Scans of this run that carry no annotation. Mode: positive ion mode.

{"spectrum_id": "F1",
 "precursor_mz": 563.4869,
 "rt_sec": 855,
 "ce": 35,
 "mz": [197.139,202.850,232.764,238.990,254.852,311.186,313.279,325.330,428.350,500.337,505.352,521.884,532.037,545.628,547.964],
 "relInt": [22,39,41,15,68,22,100,52,12,45,40,25,14,71,26]}

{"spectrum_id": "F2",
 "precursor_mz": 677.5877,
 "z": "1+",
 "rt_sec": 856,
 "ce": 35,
 "mz": [309.303,485.519,486.323,499.715,621.179],
 "relInt": [93,71,64,100,86]}

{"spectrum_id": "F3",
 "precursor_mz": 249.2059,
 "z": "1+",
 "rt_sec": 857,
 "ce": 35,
 "mz": [100.931,114.927,117.013,173.034,174.996,179.147,207.251,208.113,217.008,220.995,231.064],
 "relInt": [4,30,10,100,9,2,4,7,3,2,17]}

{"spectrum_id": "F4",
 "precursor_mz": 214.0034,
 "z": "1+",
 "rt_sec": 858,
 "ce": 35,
 "mz": [157.908,167.908,171.196,172.895,195.043,195.993],
 "relInt": [5,2,2,100,3,16]}

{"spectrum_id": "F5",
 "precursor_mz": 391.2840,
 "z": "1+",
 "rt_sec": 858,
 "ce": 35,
 "mz": [148.941,150.011,167.002,167.914,222.994,238.164,257.722,261.094,261.909,278.915,279.996,302.919,345.879,351.143,373.925,375.326,383.166],
 "relInt": [100,43,15,26,5,7,4,24,6,13,25,8,5,6,22,15,12]}

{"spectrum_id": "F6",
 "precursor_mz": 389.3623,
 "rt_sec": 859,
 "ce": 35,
 "mz": [127.064,147.085,178.990,196.861,222.972,228.168,231.128,255.015,259.290,296.274,313.065,327.125,333.007,344.978,347.704,356.834,371.364],
 "relInt": [17,10,8,11,12,13,11,72,10,10,100,10,8,11,16,25,55]}

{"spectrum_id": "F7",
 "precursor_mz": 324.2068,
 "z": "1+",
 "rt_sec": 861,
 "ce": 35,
 "mz": [212.127,268.179,279.088],
 "relInt": [4,100,2]}

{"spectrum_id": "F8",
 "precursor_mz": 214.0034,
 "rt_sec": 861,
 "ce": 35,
 "mz": [140.892,157.839,172.862,186.150,195.046,195.997],
 "relInt": [2,10,100,2,5,9]}

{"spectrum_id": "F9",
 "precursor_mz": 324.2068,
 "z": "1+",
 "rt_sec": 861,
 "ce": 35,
 "mz": [212.112,268.135,269.155,307.125],
 "relInt": [3,100,49,2]}

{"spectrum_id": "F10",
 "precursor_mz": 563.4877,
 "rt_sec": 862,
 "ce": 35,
 "mz": [254.196,255.115,291.083,313.027,371.255,477.701,517.271,521.866,523.037,526.838,535.371,540.793,543.348,544.773],
 "relInt": [34,25,13,100,23,18,22,24,14,38,14,33,14,25]}

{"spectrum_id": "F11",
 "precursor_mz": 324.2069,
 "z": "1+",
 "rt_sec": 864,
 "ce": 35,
 "mz": [212.071,268.141],
 "relInt": [3,100]}

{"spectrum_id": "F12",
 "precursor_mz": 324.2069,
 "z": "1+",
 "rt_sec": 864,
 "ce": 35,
 "mz": [212.106,268.139,269.190,307.198],
 "relInt": [4,100,48,2]}

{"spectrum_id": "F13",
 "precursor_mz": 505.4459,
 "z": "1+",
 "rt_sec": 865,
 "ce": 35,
 "mz": [219.218,254.724,313.255,367.447,369.359,414.372,433.340,435.371,451.159,486.905,487.655],
 "relInt": [13,41,100,8,10,13,9,15,10,10,23]}

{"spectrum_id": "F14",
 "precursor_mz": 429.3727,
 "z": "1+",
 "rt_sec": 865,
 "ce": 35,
 "mz": [133.149,145.134,175.192,177.052,185.006,199.164,207.102,211.116,212.993,221.198,225.209,271.337,275.135,281.174,289.028,301.247,315.326,327.404,331.354,341.087,345.352,371.267,383.285,388.185,410.280,411.487,415.337,417.656],
 "relInt": [6,3,6,12,3,4,5,4,3,12,6,21,5,3,6,7,11,4,6,7,6,7,9,3,4,100,4,6]}

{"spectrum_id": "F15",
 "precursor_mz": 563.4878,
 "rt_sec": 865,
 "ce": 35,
 "mz": [254.928,306.715,313.389,370.414,389.057,517.076,545.136,545.740],
 "relInt": [84,21,100,19,23,54,21,29]}

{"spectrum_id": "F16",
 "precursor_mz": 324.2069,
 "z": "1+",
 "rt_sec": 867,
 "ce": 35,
 "mz": [212.141,268.163],
 "relInt": [3,100]}

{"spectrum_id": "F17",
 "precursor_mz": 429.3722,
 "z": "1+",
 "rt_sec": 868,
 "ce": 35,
 "mz": [157.043,159.023,161.099,165.070,173.126,185.194,187.055,203.209,217.200,221.158,231.219,241.151,256.311,256.999,261.081,275.144,289.118,327.275,341.141,347.323,353.190,371.321,384.200,393.301,409.138,410.170,411.375,413.258],
 "relInt": [5,6,3,3,6,3,3,9,4,5,4,3,3,8,5,5,13,12,14,3,5,8,5,8,3,4,100,9]}

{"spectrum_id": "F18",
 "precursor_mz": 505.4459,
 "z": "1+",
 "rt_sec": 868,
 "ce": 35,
 "mz": [254.947,281.263,283.325,310.716,313.171,374.809,417.154,487.685],
 "relInt": [50,15,42,17,90,24,15,100]}

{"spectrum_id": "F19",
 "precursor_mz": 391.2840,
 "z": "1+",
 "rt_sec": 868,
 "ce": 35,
 "mz": [148.974,150.057,167.846,183.013,279.167,280.291,302.964,333.072,334.002,346.184,347.167,349.307,359.901,373.931,374.768,377.661],
 "relInt": [100,40,10,6,10,8,10,8,5,6,8,9,9,12,5,6]}

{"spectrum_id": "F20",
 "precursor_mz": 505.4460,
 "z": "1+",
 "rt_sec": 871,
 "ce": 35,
 "mz": [195.249,196.793,213.135,233.201,254.171,310.301,313.040,371.175,379.885,389.285,394.227,464.063,477.538,486.336,487.461],
 "relInt": [20,15,23,20,17,29,100,16,11,20,17,38,39,14,23]}

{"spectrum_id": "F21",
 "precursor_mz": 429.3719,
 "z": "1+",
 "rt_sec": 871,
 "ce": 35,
 "mz": [187.069,203.104,217.075,221.136,235.144,238.295,241.178,243.026,245.179,249.297,270.311,272.959,295.232,299.004,304.306,313.339,319.133,327.262,331.376,341.168,355.435,371.247,384.431,385.674,388.905,393.450,411.408,414.714],
 "relInt": [11,15,14,14,5,6,10,10,9,5,14,5,8,18,5,17,15,9,5,10,12,27,4,12,6,59,100,14]}

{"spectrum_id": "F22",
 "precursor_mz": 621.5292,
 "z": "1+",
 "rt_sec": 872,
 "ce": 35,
 "mz": [213.258,348.743,371.250,426.125,579.896,593.593,601.286],
 "relInt": [60,50,61,60,100,45,99]}

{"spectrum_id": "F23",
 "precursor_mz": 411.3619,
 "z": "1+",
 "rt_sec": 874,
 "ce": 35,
 "mz": [128.007,145.014,157.043,159.128,161.172,163.091,175.058,183.084,201.259,205.188,215.056,219.222,225.062,227.287,229.247,238.992,242.991,269.260,270.294,272.993,276.943,295.187,307.083,313.363,344.118,370.152,383.306,393.372],
 "relInt": [5,9,8,19,7,15,5,14,10,5,10,9,9,5,5,6,5,4,5,9,5,5,6,5,6,16,14,100]}

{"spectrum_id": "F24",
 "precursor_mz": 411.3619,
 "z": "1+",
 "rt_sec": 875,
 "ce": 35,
 "mz": [132.937,159.077,201.206,255.289,259.261,265.274,273.332,285.342,301.041,367.247,385.133,395.470,398.970],
 "relInt": [3,4,6,7,5,2,2,3,10,5,7,100,3]}

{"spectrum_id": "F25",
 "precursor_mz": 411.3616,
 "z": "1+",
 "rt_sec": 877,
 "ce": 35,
 "mz": [127.061,135.015,148.974,157.046,158.993,163.164,173.065,183.229,199.116,201.045,225.250,233.063,235.174,239.159,253.251,261.241,271.335,295.343,310.329,354.281,369.746,370.409,383.872,393.408,394.810],
 "relInt": [6,8,16,38,6,17,9,6,5,5,16,6,5,6,8,8,12,6,28,8,17,5,3,100,7]}

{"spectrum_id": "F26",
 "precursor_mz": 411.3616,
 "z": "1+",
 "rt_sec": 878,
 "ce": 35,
 "mz": [187.077,245.142,253.221,255.291,259.076,297.229,369.237,377.402,385.318,395.463],
 "relInt": [6,2,4,3,5,4,2,4,5,100]}

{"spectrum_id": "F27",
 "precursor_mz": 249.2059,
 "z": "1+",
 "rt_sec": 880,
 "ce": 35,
 "mz": [100.926,114.879,116.984,172.988,175.137,191.054,193.111,203.158,204.957,207.904,221.025,231.021],
 "relInt": [5,34,15,100,7,2,7,3,2,10,4,21]}

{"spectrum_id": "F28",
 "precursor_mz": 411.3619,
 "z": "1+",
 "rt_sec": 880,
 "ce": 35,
 "mz": [121.026,128.985,131.166,142.133,143.134,157.095,163.127,175.099,189.096,221.125,241.147,271.176,283.046,303.231,305.188,309.309,313.241,323.320,369.280,387.805],
 "relInt": [22,36,24,12,33,100,37,79,95,24,14,24,17,17,12,46,41,29,28,28]}

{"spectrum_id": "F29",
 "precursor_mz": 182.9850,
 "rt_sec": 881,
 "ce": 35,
 "mz": [141.859],
 "relInt": [100]}

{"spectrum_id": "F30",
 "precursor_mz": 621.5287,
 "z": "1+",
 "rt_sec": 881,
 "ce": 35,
 "mz": [254.867,266.017,312.236,371.000,423.676,505.495,559.366,580.277,582.772,593.601,603.234],
 "relInt": [44,38,32,73,26,61,32,32,35,61,100]}

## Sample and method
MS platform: LTQ-FT (Thermo Fisher Scientific)
Sample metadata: blank or medium control
Data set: LC-MS analysis of parsley
Repository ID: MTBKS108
